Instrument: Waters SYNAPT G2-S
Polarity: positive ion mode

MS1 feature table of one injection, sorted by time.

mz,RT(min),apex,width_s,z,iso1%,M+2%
297.1437,12.31,9.4e2,239,-,-,-
252.1960,12.31,6.2e2,153,-,-,-
371.2280,12.31,4.7e2,125,-,-,-
200.1281,12.31,4.7e2,73,-,-,-
248.1641,12.31,4.4e2,57,-,-,-
283.0134,12.31,4.1e2,45,-,-,-
506.3175,12.31,3.4e2,57,-,-,-
269.2668,12.31,3.4e2,44,-,-,-
309.1868,12.31,2.9e2,57,-,-,-
102.0548,12.39,7.9e2,24,-,-,-
154.0867,12.39,4.9e2,121,-,-,-
273.1647,12.39,2.7e2,20,-,-,-
303.1748,12.39,2.4e2,40,-,-,-
130.0500,12.45,1.4e3,17,-,-,-
127.0391,12.45,1.1e3,17,-,-,-
298.0229,12.45,1.0e3,25,-,-,-
357.0667,12.45,8.8e2,97,-,-,-
253.1435,12.45,4.3e2,166,-,-,-
206.1156,12.45,3.8e2,41,-,-,-
191.1401,12.45,3.5e2,65,-,-,-
399.2503,12.45,3.1e2,37,-,-,-
504.1056,12.45,2.7e2,53,-,-,-
375.0965,12.51,7.8e2,65,-,-,-
230.1856,12.51,7.1e2,24,-,-,-
689.2000,12.51,6.0e2,77,-,-,-
663.4596,12.51,5.8e2,20,-,-,-
254.1404,12.51,4.7e2,44,-,-,-
664.1602,12.51,3.8e2,48,-,-,-
721.5111,12.59,8.4e2,45,-,-,-
298.1871,12.59,6.8e2,53,-,-,-
239.1135,12.59,5.8e2,80,-,-,-
184.9935,12.59,5.7e2,24,-,-,-
692.3688,12.59,2.7e2,28,-,-,-
111.0557,12.59,2.7e2,37,-,-,-
346.3100,12.65,7.6e2,178,-,-,-
283.1745,12.65,5.3e2,146,-,-,-
407.3361,12.65,4.5e2,174,-,-,-
357.2157,12.65,4.4e2,25,-,-,-
363.3106,12.65,3.6e2,110,-,-,-
119.0870,12.65,3.5e2,45,-,-,-
